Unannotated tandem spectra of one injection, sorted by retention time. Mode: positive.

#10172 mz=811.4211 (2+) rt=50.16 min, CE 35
strong (>30%): 680.0329 736.6068
medium (5-30%): 666.0524 681.0013 722.3080 723.0173 737.3987 787.8715 788.7227 793.2033 1065.4470 1164.5554 1165.5759 1221.5114

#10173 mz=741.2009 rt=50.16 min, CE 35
strong (>30%): 722.4786 723.5611 724.6284 725.5370
medium (5-30%): 427.5012 428.9164 442.4120 518.4393 574.3396 599.8887 645.6760 648.2574 693.9417 708.5110

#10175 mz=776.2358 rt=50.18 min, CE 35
strong (>30%): 281.1344 355.1359 371.0280 428.9028 445.0843 503.0033 740.5722
medium (5-30%): 249.0458 250.9680 267.0791 296.9892 325.1472 341.1187 502.3847

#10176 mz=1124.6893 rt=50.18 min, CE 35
strong (>30%): 1065.6527 1066.6182
medium (5-30%): 995.5623 1067.6384 1105.6321 1106.6409
weak (<5%): 994.5774 1038.6569 1096.5891

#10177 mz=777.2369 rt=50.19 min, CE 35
strong (>30%): 281.1291 371.0029 444.7864 502.9885 503.9772 740.7584 741.6076
medium (5-30%): 282.1487 429.0695 430.0146 446.1203 553.6340 702.3016 759.4039

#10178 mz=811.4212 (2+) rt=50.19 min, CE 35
strong (>30%): 680.5241 736.5716
medium (5-30%): 666.0231 679.8179 722.6714 737.5227 788.1207 793.1292 801.7072 1065.4711 1164.5850 1165.5614 1221.5619
weak (<5%): 793.9445

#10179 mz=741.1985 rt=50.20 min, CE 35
strong (>30%): 694.5129 722.5576 723.5463
medium (5-30%): 281.1566 501.4467 574.4697 575.2970 648.9981 681.4962 695.5348 708.4469 718.7001 724.7678 725.4517

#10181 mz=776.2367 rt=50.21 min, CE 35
strong (>30%): 281.1096 355.0540 429.0817 502.8740 740.4304
medium (5-30%): 249.0743 267.0974 296.9752 341.1103 370.9136 445.0574 518.7485 757.3485 758.7103

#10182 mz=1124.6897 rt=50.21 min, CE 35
strong (>30%): 1065.6461 1066.5990
medium (5-30%): 994.5842 995.6362 1067.6697 1105.6270 1106.6896
weak (<5%): 1037.6479 1038.6782 1096.6594

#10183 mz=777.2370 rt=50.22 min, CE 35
strong (>30%): 281.0724 282.1871 370.9346 428.9964 429.9531 444.8291 502.7338 503.8384 739.9494 740.7779 741.5901
medium (5-30%): 341.1462 355.1562 445.9977

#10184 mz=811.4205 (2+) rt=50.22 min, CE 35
strong (>30%): 680.5894 736.5579
medium (5-30%): 665.8189 679.8387 722.6496 737.5016 788.2000 793.1025 801.8317 1065.5673 1164.5509 1165.5768 1221.5538
weak (<5%): 666.4434

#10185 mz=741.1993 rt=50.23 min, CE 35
strong (>30%): 695.4610 722.5945 723.4303
medium (5-30%): 502.2515 553.8547 590.8836 626.5534 627.5309 648.5811 666.8148 683.6235 697.6188 724.2612 725.2852

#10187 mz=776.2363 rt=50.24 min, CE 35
strong (>30%): 281.1116 355.1237 371.0636 429.0351 503.0018 740.5220
medium (5-30%): 267.0325 297.0300 341.1449 445.0208 518.7955 645.6552 701.8834 739.4925

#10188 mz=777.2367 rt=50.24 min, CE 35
strong (>30%): 281.1270 371.0081 428.8903 445.0140 502.8334 503.8665 740.3990 741.5223
medium (5-30%): 282.1142 341.1565 355.1223 356.1384 430.1039 758.6720

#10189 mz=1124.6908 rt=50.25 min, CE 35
strong (>30%): 1065.7814 1066.6609
medium (5-30%): 995.6243 1067.6689 1105.7678 1106.6763
weak (<5%): 1038.8308 1096.6072

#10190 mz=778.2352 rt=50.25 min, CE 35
strong (>30%): 281.1693 282.2651 283.1587 357.1259 429.0328 431.0208 503.0454 503.9385 504.9147 553.2781 742.0152 742.6393 759.4742 760.3586

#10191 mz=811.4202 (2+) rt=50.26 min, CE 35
strong (>30%): 680.1196 736.3655 737.0524 1164.5884
medium (5-30%): 666.1040 681.1203 722.6796 738.0112 788.2171 793.7042 801.5748 1065.4873 1165.5624 1221.5959

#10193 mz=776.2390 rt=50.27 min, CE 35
strong (>30%): 281.0284 371.0463 429.0532 502.9478 740.4173
medium (5-30%): 249.0914 265.1347 267.0552 296.9799 341.0681 355.1422 444.9006 518.9130 758.8941

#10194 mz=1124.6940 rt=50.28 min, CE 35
strong (>30%): 1065.7180 1066.6621
medium (5-30%): 995.6782 1067.7589 1096.7092 1105.8319 1106.7218
weak (<5%): 994.6820 1038.6827

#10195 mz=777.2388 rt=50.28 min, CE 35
strong (>30%): 281.0362 429.0951 502.8752 503.8584 740.4897 741.5317
medium (5-30%): 341.1411 371.0641 372.0406 430.1147 444.7123 445.8611 702.3965 758.6519

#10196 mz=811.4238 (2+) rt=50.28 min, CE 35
strong (>30%): 679.8687 680.5973 736.3211 737.1315
medium (5-30%): 666.1021 722.3686 723.1012 788.1137 793.1990 801.6269 1065.5269 1164.5214 1165.5684 1221.5549

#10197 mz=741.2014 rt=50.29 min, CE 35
strong (>30%): 722.4781 723.4879
medium (5-30%): 298.3707 500.4497 554.9314 573.5576 574.4352 626.4941 648.4033 649.3455 695.1964 709.4619 724.3882 725.1760

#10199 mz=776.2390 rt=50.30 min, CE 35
strong (>30%): 281.0281 371.0143 429.0509 444.8575 502.9517 740.6012
medium (5-30%): 249.0533 267.0876 296.9944 325.0416 341.1218 355.1527 518.8713 739.4922

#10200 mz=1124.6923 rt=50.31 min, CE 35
strong (>30%): 1066.6523
medium (5-30%): 995.6165 1065.6670 1067.6060 1105.6385 1106.6481
weak (<5%): 1096.5862

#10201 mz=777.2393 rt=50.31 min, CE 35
strong (>30%): 281.1497 282.0545 371.0492 429.0497 444.9488 502.8646 503.9026 739.9160 740.5782 741.5869 759.2849
medium (5-30%): 430.0750 553.5920 702.1835

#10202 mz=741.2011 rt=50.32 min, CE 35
strong (>30%): 722.7263 723.5942
medium (5-30%): 501.3980 538.5234 575.3645 619.5193 649.2066 679.7823 694.4731 695.2949 705.3513 708.4223 725.5589 726.4362

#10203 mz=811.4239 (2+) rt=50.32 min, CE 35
strong (>30%): 680.0970 736.5937
medium (5-30%): 666.5397 681.0279 722.5874 737.4916 787.8057 788.5610 793.2281 801.6777 1065.5029 1164.5209 1165.5515 1221.5811

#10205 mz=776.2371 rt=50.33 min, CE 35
strong (>30%): 281.1074 428.9703 503.0483 740.5830
medium (5-30%): 266.9434 296.9259 341.0712 355.1212 371.1200 444.9600 502.4338 518.9877 739.7806 758.4023

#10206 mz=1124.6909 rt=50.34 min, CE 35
strong (>30%): 1065.6538 1066.6305
medium (5-30%): 995.6650 1067.6831 1105.7269 1106.6951
weak (<5%): 994.7722 1038.7272 1096.6782

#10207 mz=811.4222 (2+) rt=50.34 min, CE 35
strong (>30%): 680.1041 736.5814
medium (5-30%): 665.7988 666.5505 681.1833 722.6674 737.5598 787.8680 788.6109 801.6977 1065.5697 1164.5776 1165.5137 1221.5834

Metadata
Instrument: LTQ-FT (Thermo Fisher Scientific)
Sample: blank or medium control
Title: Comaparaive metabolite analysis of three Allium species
